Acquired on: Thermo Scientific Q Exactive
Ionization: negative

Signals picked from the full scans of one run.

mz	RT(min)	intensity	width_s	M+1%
191.108	4.42	4.1e4	17	-
345.192	4.42	3.6e4	13	-
196.025	4.42	3.5e4	26	-
405.213	4.42	3.5e4	20	-
110.976	4.42	3.1e4	12	-
156.075	4.42	3.0e4	24	-
114.056	4.43	3.4e5	21	8
164.042	4.43	1.2e5	44	-
190.036	4.43	1.2e5	10	-
198.954	4.43	6.6e4	14	-
150.921	4.43	5.9e4	9	-
275.150	4.43	5.8e4	17	-
201.049	4.43	5.6e4	10	-
303.145	4.43	5.4e4	26	-
321.155	4.43	4.9e4	12	-
163.988	4.43	4.1e4	14	-
373.187	4.43	4.0e4	12	-
83.050	4.43	3.8e4	4	-
236.096	4.43	3.8e4	12	-
139.040	4.43	3.6e4	37	-
200.023	4.43	3.6e4	18	-
101.981	4.43	3.4e4	36	-
140.035	4.43	3.3e4	17	-
199.009	4.43	3.3e4	27	-
165.038	4.44	2.9e5	53	-
113.061	4.44	2.7e5	12	-
135.971	4.44	2.0e5	39	-
177.077	4.44	1.8e5	18	-
99.045	4.44	1.6e5	12	-
180.030	4.44	1.2e5	45	-
217.108	4.44	1.1e5	15	-
305.160	4.44	1.1e5	11	-
161.082	4.44	1.0e5	39	-
184.098	4.44	8.3e4	96	-
363.202	4.44	8.0e4	9	-
137.061	4.44	6.6e4	11	-
301.166	4.44	6.6e4	18	-
137.991	4.44	6.4e4	30	-
139.076	4.44	5.6e4	23	-
375.202	4.44	5.4e4	11	-
315.145	4.44	5.0e4	17	-
151.051	4.44	4.6e4	20	-
419.229	4.44	4.4e4	11	-
389.218	4.44	4.0e4	11	-
120.987	4.44	3.9e4	30	-
219.124	4.44	3.8e4	12	-
170.082	4.44	3.7e4	24	-
109.030	4.44	3.7e4	65	-
254.106	4.44	3.7e4	8	-
393.213	4.44	3.6e4	12	-
259.155	4.44	3.6e4	8	-
319.140	4.44	3.6e4	11	-
289.165	4.44	3.5e4	5	-
329.160	4.44	3.5e4	13	-
213.113	4.44	3.3e4	24	-
185.093	4.44	3.3e4	9	-
327.181	4.44	3.2e4	14	-
140.987	4.44	3.2e4	17	-
205.108	4.44	3.2e4	7	-
433.244	4.44	3.1e4	6	-
331.140	4.44	3.1e4	11	-
124.051	4.45	3.5e5	8	-
155.071	4.45	3.4e5	22	-
124.984	4.45	2.9e5	16	-
241.108	4.45	9.4e4	12	-
103.025	4.45	7.7e4	42	-
163.024	4.45	7.7e4	9	-
146.025	4.45	6.9e4	91	-
155.083	4.45	5.6e4	30	-
421.244	4.45	3.9e4	12	-
225.113	4.45	3.8e4	17	-
195.102	4.45	3.2e4	12	-
156.067	4.45	3.2e4	119	-
255.026	4.45	3.1e4	5	-
151.040	4.46	1.8e5	183	-
123.057	4.46	1.4e5	102	-
102.020	4.46	8.8e4	11	-
245.139	4.46	4.0e4	15	-
120.017	4.46	3.9e4	25	-
183.037	4.46	3.8e4	18	-
113.989	4.46	3.1e4	4	-
141.070	4.47	2.5e5	6	-
291.145	4.47	8.9e4	49	-
183.066	4.47	8.0e4	182	-
347.171	4.47	6.6e4	12	-
147.066	4.47	6.3e4	35	-
281.098	4.47	5.3e4	11	-
195.077	4.47	4.3e4	21	-
437.239	4.47	3.7e4	12	-
186.077	4.47	3.2e4	78	-
222.096	4.48	7.2e4	15	-
139.051	4.48	4.1e4	14	-
118.970	4.48	3.6e4	28	-
120.976	4.48	3.4e4	14	-
460.330	4.48	3.3e4	15	-
97.030	4.49	6.0e4	93	-
235.119	4.49	3.2e4	10	-
114.936	4.50	2.0e5	29	-
110.025	4.50	5.9e4	92	-
153.031	4.50	4.2e4	80	-
137.072	4.50	3.6e4	60	-
164.000	4.51	4.3e4	65	-
204.970	4.52	3.7e4	27	-
148.906	4.53	1.6e5	18	-
269.964	4.55	3.5e4	45	-
154.947	4.55	3.3e4	62	-
116.112	4.57	2.0e5	10	-
179.919	4.57	5.2e4	41	-
311.975	4.58	4.9e4	19	-
141.071	4.60	3.0e5	20	-
123.989	4.60	3.9e4	59	-
514.673	4.61	3.0e4	10	-
204.970	4.62	3.7e4	11	-
182.921	4.63	1.4e5	13	-
525.664	4.63	3.9e4	15	65
140.963	4.64	3.0e5	8	-
254.982	4.64	1.4e5	35	-
168.013	4.64	4.6e4	39	-
79.957	4.66	3.2e5	13	-
114.936	4.66	1.6e5	8	-
288.013	4.66	7.2e4	25	-
302.155	4.67	6.1e4	13	-
83.001	4.67	3.6e4	8	-
182.921	4.69	1.8e5	4	-
105.046	4.70	3.3e4	38	-
215.838	4.70	3.0e4	18	-
222.135	4.72	3.6e5	7	8
310.091	4.73	1.5e5	14	-
501.665	4.73	3.4e4	11	-
182.921	4.74	1.7e5	7	-
120.987	4.75	3.7e4	30	-
513.665	4.77	3.6e4	15	-
146.046	4.78	7.2e4	25	-
160.935	4.79	2.1e5	58	-
184.919	4.79	7.3e4	62	-
103.025	4.79	4.0e4	37	-
114.936	4.84	1.5e5	9	-
182.921	4.87	1.6e5	5	-
204.970	4.88	4.8e4	11	-
83.050	4.89	3.3e4	25	-
274.068	4.90	5.4e4	30	-
120.987	4.90	3.3e4	8	-
248.196	4.91	5.3e4	19	-
242.052	4.92	1.5e5	35	-
91.031	4.94	4.4e4	20	-
231.082	4.95	3.3e4	31	-
246.056	4.96	7.1e4	36	-
184.995	4.97	8.0e4	20	-
247.946	4.97	5.7e4	37	-
182.921	4.98	1.6e5	8	-
261.067	4.99	6.5e4	33	-
181.917	4.99	3.6e4	18	-
143.023	5.00	1.5e5	34	-
156.027	5.00	6.3e4	33	-
148.906	5.01	1.1e5	15	-
249.069	5.03	3.2e4	34	-
182.921	5.04	1.6e5	4	-
158.911	5.05	3.1e4	16	-
154.947	5.06	3.0e4	11	-
152.047	5.07	4.3e4	40	-
114.936	5.08	1.9e5	10	-
171.958	5.09	2.2e5	64	-
173.956	5.09	9.3e4	49	-
213.015	5.09	7.6e4	22	-
145.030	5.09	3.1e4	28	-
182.921	5.10	1.5e5	5	-
213.150	5.10	7.2e4	41	-
159.939	5.10	7.0e4	60	-
137.024	5.12	1.3e5	181	-
210.076	5.12	6.3e4	33	-
212.068	5.12	5.7e4	30	-
148.052	5.12	3.8e4	34	-
299.069	5.12	3.6e4	33	-
292.079	5.12	3.0e4	24	-
136.862	5.13	1.7e5	59	-
267.079	5.13	8.7e4	31	-
92.063	5.13	3.4e4	31	-
315.181	5.13	3.4e4	27	-
370.156	5.13	3.4e4	20	-
195.051	5.14	3.0e5	77	-
289.050	5.14	1.6e5	33	-
182.922	5.14	1.4e5	9	-
247.102	5.14	5.9e4	26	-
166.062	5.14	5.6e4	31	-
409.103	5.14	5.1e4	31	-
91.031	5.14	5.0e4	12	-
214.833	5.14	4.2e4	25	-
351.166	5.14	3.8e4	8	-
317.118	5.14	3.3e4	9	-
416.142	5.14	3.2e4	27	-
136.052	5.15	3.6e5	31	-
211.073	5.15	2.9e5	30	-
247.068	5.15	2.5e5	35	-
179.056	5.15	2.2e5	30	-
161.045	5.15	1.0e5	18	-
100.031	5.15	8.9e4	31	-
377.130	5.15	8.7e4	24	-
195.077	5.15	7.9e4	7	-
381.150	5.15	7.1e4	11	-
239.077	5.15	6.6e4	30	-
392.141	5.15	3.9e4	12	-
183.069	5.15	3.9e4	17	-
288.054	5.15	3.7e4	34	-
122.045	5.15	3.7e4	21	-
231.124	5.15	3.2e4	28	-
287.150	5.15	3.1e4	24	-
90.019	5.16	3.3e5	32	-
103.004	5.16	3.3e5	26	-
378.142	5.16	3.2e5	9	-
114.936	5.16	2.8e5	6	-
373.125	5.16	1.8e5	11	-
138.860	5.16	1.5e5	26	-
250.076	5.16	1.1e5	33	-
75.000	5.16	9.0e4	30	-
331.097	5.16	4.7e4	33	-
349.187	5.16	4.2e4	26	-
349.082	5.16	3.7e4	33	-
154.062	5.17	2.5e5	30	-
220.049	5.17	2.2e5	9	-
89.043	5.17	2.1e5	30	-
565.229	5.17	1.9e5	11	-
242.176	5.17	1.7e5	12	17
327.100	5.17	1.6e5	30	-
147.030	5.17	1.0e5	26	-
377.146	5.17	8.1e4	8	-
221.800	5.17	7.0e4	26	-
253.086	5.17	6.3e4	21	-
87.027	5.17	4.9e4	27	-
189.077	5.17	4.7e4	30	-
162.839	5.17	4.7e4	9	-
564.233	5.17	4.1e4	12	-
160.842	5.17	4.0e4	8	-
185.046	5.17	3.8e4	30	-
120.057	5.17	3.3e4	21	-
130.135	5.17	3.2e4	31	-
227.129	5.17	3.1e4	49	-
132.013	5.17	3.1e4	20	-
215.092	5.18	2.0e5	93	12
116.935	5.18	1.5e5	30	-
244.094	5.18	1.3e5	27	-
187.080	5.18	1.3e5	27	-
215.033	5.18	1.2e5	9	-
88.004	5.18	1.2e5	26	-
131.045	5.18	9.8e4	27	-
185.158	5.18	9.7e4	19	-
223.798	5.18	6.5e4	25	-
475.133	5.18	6.4e4	25	-
248.197	5.18	6.0e4	26	-
192.958	5.18	5.4e4	9	-
219.037	5.18	4.7e4	10	-
285.001	5.18	4.5e4	15	-
217.030	5.18	4.4e4	9	-
225.796	5.18	4.1e4	23	-
155.035	5.18	3.3e4	42	-
184.996	5.19	1.0e5	15	-
116.035	5.19	9.9e4	28	-
197.808	5.19	7.3e4	8	-
222.047	5.19	6.9e4	9	-
115.004	5.19	6.5e4	7	-
243.082	5.19	6.3e4	32	-
195.811	5.19	5.1e4	6	-
257.139	5.19	4.9e4	53	-
218.103	5.19	3.7e4	17	-
73.020	5.19	3.5e4	29	-
98.967	5.19	3.5e4	23	-
119.947	5.19	3.5e4	26	-
118.970	5.20	1.6e5	9	-
372.129	5.20	3.9e4	14	-
83.050	5.20	3.8e4	18	-
352.046	5.20	3.6e4	31	-
100.023	5.20	3.5e4	15	-
158.939	5.21	2.5e5	64	-
124.905	5.21	1.0e5	22	-
92.006	5.21	3.6e4	31	-
130.040	5.21	3.6e4	26	-
96.970	5.22	1.6e5	24	-
130.051	5.22	8.4e4	27	-
134.036	5.22	3.3e4	48	-
144.030	5.22	3.3e4	21	-
175.061	5.23	1.1e5	54	-
183.060	5.23	1.0e5	33	-
245.103	5.23	9.2e4	19	-
83.049	5.23	7.0e4	12	-
267.999	5.23	4.8e4	23	-
225.027	5.23	4.0e4	31	-
473.633	5.23	3.6e4	3	-
193.062	5.23	3.3e4	23	-
410.987	5.23	3.1e4	25	-
171.103	5.24	2.6e5	193	-
158.082	5.24	5.6e4	27	-
84.022	5.24	3.9e4	27	-
145.087	5.25	5.9e4	180	-
169.051	5.25	4.6e4	30	-
227.092	5.25	3.0e4	27	-
114.936	5.26	3.1e5	21	-
113.025	5.26	1.4e5	83	-
72.993	5.26	6.0e4	34	-
212.835	5.26	4.8e4	25	-
125.855	5.26	4.6e4	24	-
77.015	5.26	4.5e4	35	-
132.819	5.26	4.0e4	28	-
134.815	5.26	3.9e4	25	-
120.987	5.26	3.8e4	28	-
216.099	5.26	3.5e4	9	-
199.061	5.26	3.1e4	18	-
83.001	5.27	7.1e4	18	-
387.026	5.27	4.8e4	34	-
125.018	5.27	4.3e4	14	-
155.108	5.27	3.3e4	61	-
123.858	5.28	6.3e4	21	-
141.070	5.30	3.3e5	14	-
127.015	5.30	3.9e4	24	-
134.916	5.31	3.4e4	12	-
94.972	5.33	7.2e4	27	-
118.023	5.33	4.3e4	27	-
234.976	5.34	2.4e5	55	-
157.872	5.34	1.9e5	63	-
381.009	5.34	4.8e4	16	-
185.082	5.35	1.9e5	24	-
188.056	5.35	9.6e4	24	-
163.908	5.36	4.1e4	26	-
80.917	5.36	3.1e4	58	-
102.056	5.37	6.5e4	24	-
305.023	5.39	1.2e5	41	-
123.989	5.39	3.5e4	16	-
127.001	5.40	2.3e5	94	-
299.006	5.40	1.4e5	24	-
224.803	5.40	1.2e5	28	-
345.016	5.40	5.6e4	28	-
215.838	5.40	4.6e4	16	-
78.959	5.40	3.0e4	27	-
105.955	5.41	8.5e4	14	-
83.049	5.41	5.7e4	24	-
125.945	5.41	4.0e4	22	-
145.014	5.41	3.4e4	27	-
131.035	5.42	2.0e5	24	-
244.113	5.42	4.5e4	34	-
173.118	5.42	4.0e4	89	-
248.973	5.42	3.1e4	61	-
217.108	5.43	6.5e4	6	-
314.946	5.43	5.6e4	27	-
270.942	5.43	4.9e4	10	-
256.996	5.43	4.4e4	14	-
132.982	5.43	3.7e4	14	-
181.009	5.44	1.2e5	12	-
157.871	5.44	1.0e5	61	-
228.932	5.44	3.2e4	10	-
112.015	5.44	3.1e4	16	-
141.070	5.45	3.4e5	2	-
140.963	5.45	3.1e5	4	-
125.043	5.45	3.1e4	22	-
92.975	5.46	2.0e5	90	-
123.947	5.46	5.3e4	22	-
120.038	5.46	5.0e4	31	-
162.960	5.46	3.9e4	15	-
121.072	5.46	3.7e4	17	-
134.916	5.46	3.5e4	14	-
132.917	5.46	3.3e4	23	-
103.024	5.46	3.1e4	5	-
247.843	5.46	3.0e4	16	-
174.992	5.47	2.2e5	25	-
202.026	5.47	1.6e5	29	-
148.906	5.47	1.3e5	27	-
204.970	5.47	1.1e5	11	-
127.997	5.47	9.2e4	36	-
263.012	5.47	8.7e4	16	-
328.984	5.47	8.0e4	12	-
286.974	5.47	7.0e4	11	-
226.801	5.47	6.3e4	20	-
137.905	5.47	5.2e4	21	-
245.845	5.47	3.0e4	14	-
182.921	5.48	1.8e5	13	-
246.981	5.48	1.7e5	16	-
172.958	5.48	7.7e4	22	-
144.067	5.48	7.0e4	27	-
220.996	5.48	5.5e4	30	-
191.092	5.48	5.5e4	29	-
224.023	5.48	4.6e4	28	-
368.977	5.48	3.7e4	16	-
76.012	5.48	3.4e4	55	-
198.954	5.48	3.3e4	8	-
338.999	5.48	3.3e4	10	-
143.915	5.49	2.7e5	10	-
143.991	5.49	2.3e5	16	-
159.869	5.49	9.0e4	46	-
283.029	5.49	8.3e4	24	-
123.858	5.49	5.2e4	4	-
83.001	5.49	4.9e4	4	-
101.981	5.49	4.0e4	11	-
183.898	5.49	3.4e4	20	-
99.926	5.50	3.1e5	11	-
133.051	5.50	6.6e4	27	-
262.955	5.50	6.5e4	3	-
344.958	5.50	3.3e4	7	-
144.916	5.50	3.1e4	8	-
135.030	5.51	2.2e5	12	-
142.996	5.51	4.4e4	10	-
154.947	5.51	3.8e4	18	-
83.050	5.51	3.4e4	4	-
149.045	5.51	3.1e4	18	-
